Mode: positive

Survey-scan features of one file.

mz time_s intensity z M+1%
146.977 790 8.0e0 - -
199.180 790 6.1e0 - -
128.955 790 1.0e1 - -
243.890 791 3.6e1 - -
144.975 791 1.4e1 - -
115.968 792 2.7e1 - -
157.998 792 1.1e1 - -
167.991 792 4.1e0 - -
126.972 792 4.1e0 - -
182.967 793 3.9e1 - -
223.987 793 2.4e1 - -
196.001 793 9.0e0 - -
112.591 793 3.0e0 - -
179.989 793 3.0e0 - -
101.010 794 1.2e1 - -
153.958 794 9.1e0 - -
100.959 794 6.1e0 - -
111.644 794 5.1e0 - -
178.991 795 1.2e1 - -
195.993 795 8.1e0 - -
160.982 795 6.1e0 - -
179.989 795 3.0e0 - -
243.884 795 3.5e1 - -
145.953 795 2.1e1 - -
101.073 795 1.5e1 - -
186.979 796 3.3e1 - -
154.972 796 1.8e1 - -
100.010 796 1.4e1 - -
171.153 796 4.1e0 - -
155.979 796 3.0e0 - -
536.188 797 9.1e0 - -
140.996 798 3.6e1 - -
509.276 798 6.1e0 - -
302.981 798 1.0e1 - -
223.993 799 2.9e1 - -
167.990 799 8.1e0 - -
101.504 799 7.1e0 - -
102.029 799 4.1e0 - -
447.255 799 2.9e1 - -
128.950 799 9.1e0 - -
186.980 800 3.2e1 - -
312.260 800 2.0e1 - -
284.907 800 1.8e1 - -
505.263 800 1.6e1 - -
245.881 800 1.4e1 - -
156.989 800 8.1e0 - -
183.962 800 5.1e0 - -
145.954 800 2.1e1 - -
302.976 800 7.4e0 - -
146.992 801 4.1e0 - -
141.001 801 2.5e1 - -
165.986 801 2.0e1 - -
158.966 802 2.8e1 - -
272.883 802 5.1e0 - -
117.957 802 9.2e0 - -
274.861 802 6.1e0 - -
112.519 803 2.9e1 - -
312.260 804 2.2e1 - -
100.955 804 7.5e0 - -
102.507 804 5.1e0 - -
144.987 804 1.2e1 - -
537.184 804 6.1e0 - -
113.017 805 3.3e1 - -
153.953 805 8.1e0 - -
114.016 805 1.1e1 - -
182.966 806 3.4e1 - -
539.191 806 2.5e1 - -
111.445 806 3.0e0 - -
505.260 806 1.9e1 - -
141.959 807 3.0e1 - -
130.964 807 7.4e0 - -
242.893 807 7.1e0 - -
291.119 807 5.1e0 - -
137.966 807 1.1e1 - -
101.071 808 1.8e1 - -
245.882 808 1.6e1 - -
112.969 808 1.1e1 - -
302.973 808 8.1e0 - -
113.965 808 3.1e1 - -
185.990 808 7.5e0 - -
130.010 809 6.1e0 - -
100.961 809 5.2e0 - -
146.982 809 5.1e0 - -
293.885 809 4.1e0 - -
187.985 810 5.1e0 - -
465.257 811 2.6e1 - -
270.096 811 1.5e1 - -
125.970 811 1.1e1 - -
117.956 811 1.0e1 - -
284.910 812 2.0e1 - -
154.962 812 1.2e1 - -
138.983 812 7.3e0 - -
182.969 812 4.0e1 - -
101.009 812 1.1e1 - -
159.968 812 5.1e0 - -
466.246 813 1.0e1 - -
111.904 813 4.1e0 - -
448.726 813 4.1e0 - -
113.018 813 2.8e1 - -
161.973 813 1.2e1 - -
125.967 813 8.1e0 - -
115.966 814 3.0e1 - -
108.022 814 4.1e0 - -
243.886 814 3.7e1 - -
145.955 814 2.6e1 - -
165.985 814 1.6e1 - -
102.508 814 6.1e0 - -
142.988 815 2.3e1 - -
144.981 815 1.1e1 - -
113.014 815 3.7e1 - -
241.886 815 2.3e1 - -
483.280 815 1.6e1 - -
140.955 815 1.4e1 - -
166.993 815 5.1e0 - -
110.019 816 2.7e1 - -
313.907 816 7.1e0 - -
146.987 816 4.1e0 - -
178.999 816 6.7e0 - -
183.967 816 4.1e0 - -
158.962 818 3.0e1 - -
188.981 818 5.1e0 - -
284.915 818 2.1e1 - -
111.898 818 3.3e0 - -
138.974 819 1.0e1 - -
482.410 819 7.1e0 - -
243.882 820 4.2e1 - -
141.958 820 3.2e1 - -
117.962 820 1.2e1 - -
114.017 820 9.1e0 - -
111.872 820 4.1e0 - -
165.988 820 1.8e1 - -
125.971 820 9.7e0 - -
304.973 820 5.1e0 - -
156.987 821 1.0e1 - -
186.971 821 3.3e1 - -
101.506 821 1.3e1 - -
751.480 822 7.1e0 - -
465.269 822 2.6e1 - -
182.965 823 3.9e1 - -
109.516 823 9.1e0 - -
496.404 823 4.1e0 - -
113.962 823 1.7e1 - -
245.884 823 1.3e1 - -
541.173 823 8.8e0 - -
702.547 823 5.1e0 - -
141.984 824 3.2e1 - -
313.907 824 7.7e0 - -
101.967 824 6.1e0 - -
158.964 824 3.0e1 - -
241.888 824 2.9e1 - -
145.956 824 2.4e1 - -
114.011 824 9.1e0 - -
108.966 825 5.1e0 - -
658.499 827 6.1e0 - -
110.521 827 3.0e0 - -
100.012 828 1.8e1 - -
702.536 828 1.3e1 - -
144.988 829 1.3e1 - -
113.963 829 1.8e1 - -
114.018 829 1.2e1 - -
100.955 829 7.6e0 - -
160.979 829 4.1e0 - -
142.998 830 1.3e1 - -
751.479 830 5.1e0 - -
531.390 831 7.1e0 - -
112.086 831 5.1e0 - -
115.962 831 2.2e1 - -
364.344 831 4.2e0 - -
182.968 832 3.5e1 - -
110.525 832 6.1e0 - -
128.957 833 8.5e0 - -
224.995 833 6.1e0 - -
158.965 833 2.9e1 - -
101.008 833 1.4e1 - -
101.068 834 1.5e1 - -
223.992 834 2.6e1 - -
145.957 834 2.6e1 - -
101.072 834 2.5e1 - -
102.129 834 9.2e0 - -
760.590 834 6.1e0 - -
526.426 835 1.2e1 - -
284.912 836 2.5e1 - -
142.990 836 2.0e1 - -
156.990 836 1.2e1 - -
113.514 836 4.1e0 - -
115.967 837 2.2e1 - -
101.508 837 1.1e1 - -
663.463 837 9.1e0 - -
102.125 837 9.1e0 - -
154.967 837 1.3e1 - -
702.543 838 1.2e1 - -
215.892 838 7.1e0 - -
101.013 838 1.3e1 - -
140.952 838 6.7e0 - -
927.244 839 8.1e0 - -
101.071 839 1.7e1 - -
115.965 840 2.4e1 - -
113.966 840 1.6e1 - -
306.891 840 6.1e0 - -
158.961 841 1.6e1 - -
482.404 841 9.1e0 - -
246.888 841 9.1e0 - -
182.964 842 3.8e1 - -
422.391 842 9.1e0 - -
126.973 842 4.1e0 - -
526.422 843 1.2e1 - -
156.992 843 1.1e1 - -
196.000 843 6.1e0 - -
445.121 843 1.0e1 - -
102.508 843 4.1e0 - -
158.966 844 2.3e1 - -
245.881 844 2.5e1 - -
424.385 844 4.1e0 - -
494.823 844 4.1e0 - -
526.426 845 1.3e1 - -
354.931 845 8.1e0 - -
598.460 845 5.1e0 - -
112.621 845 3.0e0 - -
114.014 845 1.4e1 - -
113.520 846 7.1e0 - -
109.522 846 8.1e0 - -
165.992 847 2.3e1 - -
125.969 847 1.0e1 - -
111.433 847 3.0e0 - -
141.986 847 3.3e1 - -
137.964 847 1.3e1 - -
102.125 848 1.5e1 - -
658.520 848 1.3e1 - -
185.988 848 7.0e0 - -
311.259 848 2.5e1 - -
466.270 848 2.4e1 - -
167.985 848 5.1e0 - -
186.983 849 3.9e1 - -
223.990 849 2.9e1 - -
158.963 849 2.1e1 - -
140.993 849 4.1e1 - -
540.440 849 6.1e0 - -
131.532 849 4.1e0 - -
112.204 849 3.0e0 - -
443.335 850 1.5e1 - -
101.013 850 1.2e1 - -
128.955 850 8.1e0 - -
505.260 851 2.4e1 - -
101.506 851 1.4e1 - -
648.647 851 6.1e0 - -
112.518 851 3.8e1 - -
101.073 851 2.3e1 - -
751.506 851 7.4e0 - -
498.494 851 7.1e0 - -
182.967 852 3.7e1 - -
466.265 852 2.9e1 - -
639.141 852 1.1e1 - -
114.018 852 1.1e1 - -
147.957 853 8.1e0 - -
163.993 853 6.1e0 - -
576.548 853 5.4e0 - -
124.967 853 5.1e0 - -
113.964 853 1.5e1 - -
271.102 854 1.4e1 - -
520.496 854 6.1e0 - -
224.980 854 5.1e0 - -
733.423 854 4.1e0 - -
100.012 854 1.9e1 - -
448.259 855 2.5e1 - -
185.994 855 5.1e0 - -
102.124 855 1.3e1 - -
408.367 855 1.2e1 - -
540.536 855 5.1e0 - -
108.020 855 4.1e0 - -
311.261 856 2.6e1 - -
616.405 856 1.2e1 - -
291.889 856 9.1e0 - -
633.425 857 2.0e1 - -
224.983 857 9.1e0 - -
584.497 857 4.1e0 - -
492.466 857 3.0e0 - -
223.992 858 3.2e1 - -
137.960 858 1.0e1 - -
313.913 858 1.0e1 - -
185.986 858 8.1e0 - -
485.297 858 6.8e0 - -
160.979 858 6.1e0 - -
245.880 858 2.5e1 - -
443.329 859 1.5e1 - -
286.914 859 1.3e1 - -
543.189 859 9.1e0 - -
658.492 859 9.1e0 - -
141.986 860 3.6e1 - -
138.976 860 1.3e1 - -
113.969 860 1.3e1 - -
356.293 860 5.8e0 - -
539.194 860 2.9e1 - -
466.264 862 2.6e1 - -
114.016 862 1.7e1 - -
483.276 862 1.4e1 - -
580.603 862 7.1e0 - -
284.910 862 2.8e1 - -
541.190 862 2.2e1 - -
242.879 862 4.1e0 - -
113.017 863 3.9e1 - -
145.956 863 2.7e1 - -
505.250 863 2.2e1 - -
156.985 863 1.0e1 - -
338.337 863 8.4e0 - -
223.989 865 3.4e1 - -
467.280 865 1.6e1 - -
140.963 865 9.7e0 - -
592.582 865 8.4e0 - -
506.264 865 8.1e0 - -
685.120 865 7.1e0 - -
536.526 865 5.1e0 - -
542.198 865 9.1e0 - -
594.599 865 5.1e0 - -
115.968 866 2.6e1 - -
158.960 866 1.5e1 - -
364.330 866 5.1e0 - -
141.986 866 3.7e1 - -
494.468 867 1.2e1 - -
481.446 867 5.1e0 - -
314.284 867 1.4e1 - -
113.016 868 3.9e1 - -
142.993 868 1.9e1 - -
110.520 868 4.1e0 - -
286.908 868 1.4e1 - -
541.192 869 2.3e1 - -
566.549 869 6.5e0 - -
561.530 869 4.1e0 - -
186.983 869 3.3e1 - -
138.981 870 1.1e1 - -
520.508 870 9.1e0 - -
285.913 870 7.1e0 - -
495.454 870 4.1e0 - -
256.918 870 1.4e1 - -
568.592 870 8.1e0 - -
103.959 870 4.1e0 - -
311.257 871 1.5e1 - -
588.555 871 4.1e0 - -
165.989 871 2.3e1 - -
467.295 872 1.5e1 - -
114.015 872 1.0e1 - -
149.020 872 9.1e0 - -
543.218 872 5.1e0 - -
467.280 872 1.9e1 - -
144.985 872 1.8e1 - -
448.256 872 1.7e1 - -
590.559 872 1.1e1 - -
534.491 872 7.1e0 - -
167.987 872 6.1e0 - -
137.970 873 9.5e0 - -
113.963 874 1.3e1 - -
648.643 874 7.1e0 - -
313.911 874 1.3e1 - -
114.070 874 3.0e0 - -
223.988 875 3.5e1 - -
927.260 875 7.8e0 - -
562.549 875 6.1e0 - -
610.626 876 6.1e0 - -
186.982 876 3.8e1 - -
144.986 876 1.4e1 - -
138.982 876 1.4e1 - -
113.517 876 6.1e0 - -
161.979 876 5.7e0 - -
487.375 876 5.1e0 - -
575.423 876 4.1e0 - -
185.986 877 8.1e0 - -
650.662 877 8.1e0 - -
530.488 877 5.1e0 - -
117.962 877 1.3e1 - -
715.191 877 1.3e1 - -
496.476 877 1.0e1 - -
560.498 877 4.1e0 - -
174.968 877 3.0e0 - -
100.015 878 1.8e1 - -
167.983 878 6.6e0 - -
458.783 878 4.1e0 - -
256.265 878 2.4e1 - -
536.519 878 8.1e0 - -
157.085 878 3.0e0 - -
284.918 879 3.5e1 - -
520.477 879 1.1e1 - -
145.958 879 3.6e1 - -
654.335 879 2.6e1 - -
448.263 879 2.0e1 - -
101.511 879 1.4e1 - -
552.545 879 9.1e0 - -
314.278 879 9.1e0 - -
716.206 879 5.1e0 - -
395.807 879 5.1e0 - -
149.029 880 1.4e1 - -
113.968 880 1.1e1 - -
655.329 880 9.1e0 - -
609.619 880 5.1e0 - -
144.981 881 2.0e1 - -
540.454 881 6.1e0 - -
616.598 881 5.1e0 - -
466.267 881 2.1e1 - -
295.898 881 9.1e0 - -
161.973 881 6.1e0 - -
245.880 882 3.0e1 - -
311.263 882 1.8e1 - -
